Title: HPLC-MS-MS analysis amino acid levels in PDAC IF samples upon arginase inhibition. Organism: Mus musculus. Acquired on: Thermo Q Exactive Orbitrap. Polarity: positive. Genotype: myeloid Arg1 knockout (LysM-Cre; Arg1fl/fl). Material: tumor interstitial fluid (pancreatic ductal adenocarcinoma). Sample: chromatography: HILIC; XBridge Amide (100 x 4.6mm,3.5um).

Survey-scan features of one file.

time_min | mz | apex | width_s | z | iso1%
10.45 | 204.922 | 5.1e4 | 26 | - | -
10.45 | 246.181 | 5.0e4 | 6 | - | -
10.45 | 312.019 | 4.8e4 | 12 | - | -
10.45 | 230.041 | 4.7e4 | 13 | - | -
10.45 | 200.975 | 3.9e4 | 9 | - | -
10.45 | 423.990 | 3.8e4 | 22 | - | -
10.47 | 201.964 | 7.4e5 | 54 | - | -
10.47 | 205.035 | 7.3e5 | 52 | - | -
10.47 | 160.901 | 7.1e5 | 25 | - | -
10.47 | 222.005 | 6.0e5 | 80 | 1 | 7
10.47 | 350.032 | 3.3e5 | 17 | - | -
10.47 | 168.946 | 2.6e5 | 12 | - | -
10.47 | 264.014 | 2.2e5 | 33 | - | -
10.47 | 234.917 | 1.8e5 | 15 | - | -
10.47 | 206.047 | 1.7e5 | 21 | - | -
10.47 | 285.995 | 1.6e5 | 25 | - | -
10.47 | 391.037 | 1.3e5 | 23 | - | -
10.47 | 419.315 | 1.1e5 | 72 | - | -
10.47 | 202.886 | 9.1e4 | 23 | - | -
10.47 | 360.958 | 8.4e4 | 36 | - | -
10.47 | 209.990 | 8.3e4 | 17 | - | -
10.47 | 207.052 | 7.7e4 | 31 | - | -
10.47 | 296.918 | 7.6e4 | 13 | - | -
10.47 | 236.024 | 6.6e4 | 9 | - | -
10.47 | 203.962 | 6.3e4 | 32 | - | -
10.47 | 134.069 | 5.9e4 | 15 | - | -
10.47 | 300.862 | 5.4e4 | 19 | - | -
10.47 | 334.001 | 5.3e4 | 16 | - | -
10.47 | 239.920 | 5.3e4 | 28 | - | -
10.47 | 394.022 | 5.2e4 | 23 | - | -
10.47 | 242.904 | 5.2e4 | 13 | - | -
10.47 | 156.042 | 4.8e4 | 12 | - | -
10.47 | 142.031 | 4.8e4 | 34 | - | -
10.47 | 448.009 | 4.6e4 | 17 | - | -
10.47 | 111.055 | 4.4e4 | 79 | - | -
10.50 | 158.922 | 4.9e5 | 40 | - | -
10.50 | 122.945 | 3.3e5 | 23 | - | -
10.50 | 411.102 | 1.6e5 | 21 | - | -
10.50 | 283.967 | 1.4e5 | 35 | - | -
10.50 | 184.919 | 1.4e5 | 16 | - | -
10.50 | 347.995 | 1.4e5 | 25 | - | -
10.50 | 250.891 | 1.2e5 | 13 | - | -
10.50 | 366.006 | 1.2e5 | 18 | - | -
10.50 | 265.111 | 1.2e5 | 15 | - | -
10.50 | 217.046 | 1.2e5 | 10 | - | -
10.50 | 80.954 | 1.0e5 | 22 | - | -
10.50 | 98.919 | 9.3e4 | 69 | - | -
10.50 | 278.880 | 7.3e4 | 22 | - | -
10.50 | 266.159 | 6.8e4 | 13 | - | -
10.50 | 184.938 | 6.5e4 | 19 | - | -
10.50 | 236.998 | 5.9e4 | 30 | - | -
10.50 | 176.875 | 5.5e4 | 68 | - | -
10.50 | 242.878 | 5.4e4 | 12 | - | -
10.50 | 220.896 | 5.1e4 | 12 | - | -
10.50 | 312.891 | 4.7e4 | 7 | - | -
10.50 | 370.051 | 4.3e4 | 19 | - | -
10.50 | 383.972 | 3.4e4 | 13 | - | -
10.53 | 389.120 | 3.4e5 | 30 | - | -
10.53 | 184.064 | 3.0e5 | 16 | - | -
10.53 | 206.065 | 1.8e5 | 24 | - | -
10.53 | 146.982 | 1.6e5 | 24 | - | -
10.53 | 180.978 | 1.4e5 | 71 | - | -
10.53 | 284.003 | 1.4e5 | 21 | - | -
10.53 | 327.008 | 7.3e4 | 32 | - | -
10.53 | 266.076 | 5.7e4 | 19 | - | -
10.53 | 200.894 | 5.1e4 | 18 | - | -
10.53 | 348.990 | 5.1e4 | 25 | - | -
10.53 | 125.076 | 4.9e4 | 84 | - | -
10.53 | 137.071 | 4.2e4 | 28 | - | -
10.55 | 184.062 | 1.5e5 | 20 | - | -
10.55 | 206.063 | 1.1e5 | 35 | - | -
10.55 | 162.899 | 1.0e5 | 23 | - | -
10.55 | 77.091 | 8.3e4 | 130 | - | -
10.55 | 266.011 | 7.6e4 | 26 | - | -
10.55 | 109.076 | 5.8e4 | 28 | - | -
10.55 | 184.056 | 4.8e4 | 22 | - | -
10.55 | 143.118 | 4.7e4 | 24 | - | -
10.55 | 299.940 | 4.2e4 | 27 | - | -
10.55 | 153.063 | 4.1e4 | 19 | - | -
10.55 | 177.123 | 3.2e4 | 18 | - | -
10.57 | 179.982 | 4.6e5 | 52 | - | -
10.57 | 95.060 | 3.7e5 | 25 | - | -
10.57 | 369.055 | 2.3e5 | 21 | - | -
10.57 | 206.045 | 1.7e5 | 24 | - | -
10.57 | 278.955 | 1.4e5 | 66 | - | -
10.57 | 196.877 | 1.1e5 | 71 | - | -
10.57 | 113.084 | 8.1e4 | 12 | - | -
10.57 | 433.084 | 6.7e4 | 16 | - | -
10.57 | 142.020 | 5.8e4 | 9 | - | -
10.57 | 407.011 | 5.2e4 | 22 | - | -
10.57 | 249.045 | 4.8e4 | 33 | - | -
10.57 | 224.033 | 4.7e4 | 28 | - | -
10.57 | 142.022 | 4.5e4 | 24 | - | -
10.60 | 283.045 | 1.2e5 | 30 | - | -
10.60 | 301.969 | 7.2e4 | 39 | - | -
10.60 | 385.029 | 7.1e4 | 42 | - | -
10.60 | 261.131 | 6.0e4 | 49 | - | -
10.60 | 321.922 | 6.0e4 | 34 | - | -
10.60 | 363.969 | 5.6e4 | 25 | - | -
10.60 | 184.101 | 5.2e4 | 39 | - | -
